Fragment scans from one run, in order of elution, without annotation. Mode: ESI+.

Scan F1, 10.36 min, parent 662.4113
662.4135	3%
380.1540	10%
379.1521	31%
234.0889	2%
217.0786	15%
216.0746	100%
194.0882	9%
193.0851	56%
187.0689	3%
186.0645	40%
165.0918	3%
150.0640	3%

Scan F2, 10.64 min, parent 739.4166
605.3016	6%
604.2925	22%
603.2934	49%
383.1746	6%
382.1689	31%
381.1657	100%
380.1580	22%
379.1503	40%
216.0815	3%

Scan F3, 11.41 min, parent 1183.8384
1183.8416	100%
1181.8634	4%
525.3844	5%
310.2822	14%
309.2786	42%

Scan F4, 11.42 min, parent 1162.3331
1162.3300	100%
1159.3580	6%
310.2816	13%
309.2795	31%

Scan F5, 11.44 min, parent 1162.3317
1162.3291	100%
1160.3634	4%
1159.8579	4%
310.2781	7%
309.2785	37%
265.2485	5%

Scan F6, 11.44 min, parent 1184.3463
1184.3428	100%
1181.8685	4%
310.2822	7%
309.2777	41%

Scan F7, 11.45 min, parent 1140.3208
1140.3173	100%
1138.2990	5%
1137.8486	4%
1137.3379	5%
1136.8323	3%
1136.3213	4%
311.2803	3%
310.2789	6%
309.2802	33%
265.2506	5%

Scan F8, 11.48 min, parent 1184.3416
1184.3424	100%
1181.8596	4%
1181.3704	5%
613.4492	3%
569.4040	3%
353.3057	4%
310.2803	7%
309.2785	39%
265.2514	5%

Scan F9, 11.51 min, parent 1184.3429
1184.3456	100%
1181.8582	5%
525.3782	2%
310.2789	7%
309.2769	32%

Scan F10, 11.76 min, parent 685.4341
685.4365	100%

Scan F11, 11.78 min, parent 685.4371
685.4365	100%

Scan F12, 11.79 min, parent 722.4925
686.4395	27%
685.4359	100%
665.4625	3%
664.4575	14%
663.4538	31%
609.4004	4%
608.3944	20%
607.3918	41%
553.3345	4%
552.3329	14%
551.3279	41%
497.2758	2%
496.2704	9%
495.2667	35%
440.2118	2%
439.2025	7%

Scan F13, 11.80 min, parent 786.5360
664.4526	6%
663.4511	24%
609.3851	2%
608.3941	9%
607.3918	17%
553.3356	3%
552.3327	5%
551.3312	22%
496.2692	5%
495.2668	10%
127.0911	3%
126.1022	3%
126.0836	2%
126.0658	3%
125.0816	40%
124.0862	100%
123.0915	12%
122.1014	2%

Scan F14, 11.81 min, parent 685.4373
685.4371	100%

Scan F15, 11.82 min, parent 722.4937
686.4385	25%
685.4372	100%
665.4589	3%
664.4592	12%
663.4525	27%
609.3985	3%
608.3907	16%
607.3913	40%
553.3343	3%
552.3337	15%
551.3294	42%
496.2690	11%
495.2663	38%
440.2067	2%
439.2043	5%
148.9956	2%

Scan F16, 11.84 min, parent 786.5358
663.4532	15%
608.4000	6%
607.4091	9%
551.3263	14%
495.2627	5%
184.0760	7%
125.0816	37%
124.0867	100%
123.0919	15%

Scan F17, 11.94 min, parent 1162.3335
1162.3295	100%
1159.3431	3%
310.2807	4%
309.2774	30%
265.2553	3%

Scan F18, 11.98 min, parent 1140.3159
1140.3177	100%
1138.3452	2%
1137.8298	4%
1136.8269	3%
1136.3177	4%
310.2812	4%
309.2778	28%
265.2478	2%

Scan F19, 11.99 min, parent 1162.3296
1162.3333	100%
1160.3511	4%
310.2816	6%
309.2796	19%

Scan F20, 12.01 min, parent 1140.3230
1140.3163	100%
1138.3439	2%
1137.8306	3%
1137.3315	3%
1136.8350	2%
310.2828	9%
309.2796	24%
265.2521	3%

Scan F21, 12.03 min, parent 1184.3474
1184.3446	100%
1181.8602	3%
1181.3679	2%
310.2797	6%
309.2781	23%
265.2548	3%

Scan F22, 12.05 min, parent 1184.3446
1184.3445	100%
1181.3843	2%
525.3859	3%
311.2877	2%
310.2801	4%
309.2792	25%

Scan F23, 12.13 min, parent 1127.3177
1127.3083	100%
310.2811	6%
309.2790	23%
283.2612	7%

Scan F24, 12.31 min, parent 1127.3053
1127.3101	100%
310.2826	9%
309.2777	36%

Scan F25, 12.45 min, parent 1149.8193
1149.8231	100%
309.2797	28%
283.2574	13%

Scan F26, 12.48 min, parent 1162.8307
1162.8320	100%
1160.8641	2%
1159.8590	3%
310.2767	3%
309.2796	19%

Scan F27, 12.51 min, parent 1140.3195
1140.3199	100%
1138.3267	3%
1137.8274	3%
1137.3292	2%
1136.8069	2%
310.2809	4%
309.2783	18%
265.2497	2%

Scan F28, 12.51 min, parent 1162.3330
1162.3311	100%
1159.3552	3%
310.2816	3%
309.2768	18%
265.2508	2%

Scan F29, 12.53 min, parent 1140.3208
1140.3170	100%
1138.3403	2%
1137.8527	2%
1137.8021	2%
1137.3387	2%
1136.3329	2%
310.2839	3%
309.2773	15%
265.2496	2%

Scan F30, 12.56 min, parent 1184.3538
1184.3450	100%
525.3733	2%
335.2994	2%
310.2798	7%
309.2754	21%

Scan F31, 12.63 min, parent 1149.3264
1149.3214	100%
309.2793	13%

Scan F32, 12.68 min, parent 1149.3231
1149.3220	100%
309.2785	20%
283.2662	5%

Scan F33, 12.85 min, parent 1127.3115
1127.3118	100%
309.2766	27%
283.2656	6%

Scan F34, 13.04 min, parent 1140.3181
1140.3197	100%
1138.3590	3%
1137.3164	2%
1136.8146	2%
310.2831	6%
309.2783	25%

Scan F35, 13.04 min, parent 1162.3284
1162.3324	100%
1159.8666	6%
310.2771	6%
309.2779	26%
265.2471	3%

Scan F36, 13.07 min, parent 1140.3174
1140.3219	100%
1137.3204	3%
311.2892	3%
310.2807	7%
309.2802	24%

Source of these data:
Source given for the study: food metagenome
Instrument: maXis
Run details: method: C18 RP-UHPLC, Bruker maXis Impact Q-TOF, positive mode LC-MS/MS; extract: ethanol; material: food and beverage
Title: Global Foodomics dataset 3500
